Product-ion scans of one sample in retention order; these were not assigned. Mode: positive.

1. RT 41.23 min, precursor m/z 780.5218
184.0430 <81>
337.3571 <37>
339.3741 <149>
417.3841 <33>
517.4057 <394>
518.1721 <30>
595.6781 <48>
597.7241 <130>
626.2926 <58>
639.0086 <101>
639.6654 <999>
640.6013 <134>
657.6211 <55>
660.5430 <40>
682.7737 <68>
695.4003 <48>
701.3480 <30>
719.5716 <48>
720.7595 <77>
721.5977 <470>
722.5580 <39>
737.6538 <141>
746.6920 <116>
762.6440 <540>
763.5923 <83>

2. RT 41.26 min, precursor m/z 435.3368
85.0405 <289>
86.1200 <114>
99.0960 <94>
127.1125 <191>
128.1087 <166>
141.0233 <306>
142.1215 <251>
275.2587 <126>
276.2986 <165>
277.2434 <183>
289.1829 <98>
290.1592 <264>
291.2484 <220>
293.3279 <75>
294.2133 <116>
295.2860 <248>
307.3323 <85>
308.2343 <163>
309.3007 <237>
321.0765 <79>
322.9709 <265>
324.8924 <170>
375.3221 <110>
377.4184 <236>
390.9218 <88>
399.3969 <103>
417.4323 <999>
418.4460 <106>

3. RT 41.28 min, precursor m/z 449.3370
137.0873 <67>
145.0690 <48>
165.0563 <67>
183.0908 <49>
245.3043 <51>
249.2003 <40>
251.2719 <88>
267.1958 <77>
291.2574 <40>
299.3581 <78>
301.2853 <35>
319.2459 <42>
325.3616 <34>
337.2871 <52>
365.1675 <86>
369.3460 <35>
379.4679 <38>
383.4642 <45>
386.8470 <51>
389.1597 <65>
390.3186 <259>
391.3783 <113>
392.1512 <48>
393.3505 <103>
420.3635 <33>
431.4976 <999>
432.4171 <106>
433.2913 <165>

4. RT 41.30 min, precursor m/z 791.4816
435.2300 <648>
436.2148 <85>
453.3139 <55>
463.2296 <664>
464.2266 <154>
481.3292 <109>
605.8460 <152>
606.6507 <999>
731.4276 <30>
773.4271 <94>
774.6053 <30>

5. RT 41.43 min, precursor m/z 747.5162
91.9995 <32>
184.0733 <999>
185.0770 <162>
332.0997 <36>
367.6857 <35>
463.2206 <87>

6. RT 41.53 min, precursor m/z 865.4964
463.2311 <470>
464.2043 <38>
481.3548 <39>
509.2395 <999>
510.2444 <73>
527.2469 <48>
847.6099 <85>

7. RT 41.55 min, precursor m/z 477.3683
124.9055 <44>
137.0907 <34>
209.1907 <36>
270.2773 <41>
279.2022 <35>
280.3200 <42>
321.2521 <55>
337.2819 <34>
349.2444 <66>
357.1349 <36>
374.0105 <41>
389.3027 <104>
401.4490 <42>
403.3491 <99>
414.3798 <32>
415.3778 <54>
416.8056 <45>
417.4514 <167>
419.4202 <169>
421.4731 <85>
423.4644 <37>
432.4400 <49>
433.4956 <79>
441.3880 <70>
445.4947 <48>
459.3083 <999>
460.3227 <571>
468.9821 <128>

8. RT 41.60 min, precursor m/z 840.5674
183.9927 <73>
207.9711 <58>
437.3573 <127>
438.2866 <92>
463.2225 <51>
485.2206 <67>
487.3438 <45>
509.4010 <159>
510.2958 <143>
519.5458 <40>
527.6542 <65>
629.6823 <41>
633.7020 <71>
655.6849 <302>
721.5504 <45>
739.5282 <53>
753.7332 <180>
755.4500 <117>
763.6387 <107>
781.6182 <163>
782.6599 <243>
796.7033 <59>
804.5521 <119>
806.6494 <117>
822.6417 <999>
823.5773 <60>
831.6129 <53>
840.5626 <320>

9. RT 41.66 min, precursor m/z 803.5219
149.1322 <67>
155.0098 <127>
184.0732 <999>
243.2666 <61>
293.2259 <119>
311.2359 <213>
339.2893 <951>
382.2798 <60>
385.2735 <224>
385.3779 <75>
540.5168 <46>
558.8252 <47>
574.1947 <55>
667.2147 <55>
794.8395 <56>

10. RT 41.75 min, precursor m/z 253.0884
59.0364 <212>
99.0951 <35>
109.1210 <66>
123.8904 <51>
125.0892 <53>
129.0189 <46>
137.1193 <191>
138.1790 <35>
141.0398 <42>
147.0864 <64>
151.0964 <59>
174.9238 <146>
177.0388 <40>
193.0400 <433>
194.0648 <115>
195.0953 <227>
196.0401 <76>
209.1726 <77>
211.1041 <457>
217.2326 <219>
225.0997 <46>
235.2238 <999>

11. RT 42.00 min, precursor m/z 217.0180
59.0839 <65>
114.9651 <33>
116.8701 <54>
129.0400 <141>
129.9677 <36>
142.9529 <61>
145.0258 <43>
155.0726 <310>
157.1737 <741>
158.0157 <99>
159.1402 <105>
161.1028 <31>
173.1098 <999>
189.1183 <48>
194.1341 <52>
199.1059 <899>

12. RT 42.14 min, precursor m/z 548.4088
394.4849 <317>
530.4846 <999>
531.4661 <106>

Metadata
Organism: Homo sapiens
Mass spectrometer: LTQ Orbitrap Velos
Preparation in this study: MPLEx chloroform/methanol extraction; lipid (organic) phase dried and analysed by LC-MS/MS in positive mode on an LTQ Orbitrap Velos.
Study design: Human Calu-3 2B4 lung cells were mock-treated or infected with MERS-CoV variants (icMERS, RFP-reporter, and deletion mutants delta16, delta35, delta4b) and sampled over a time course. Lipid extracts were analysed to study the host lipidome response to infection.
Treatment: mock infection
Method: lipidomics, positive mode
Time: 0 hours
Material: Calu-3 2B4 cells
Dataset: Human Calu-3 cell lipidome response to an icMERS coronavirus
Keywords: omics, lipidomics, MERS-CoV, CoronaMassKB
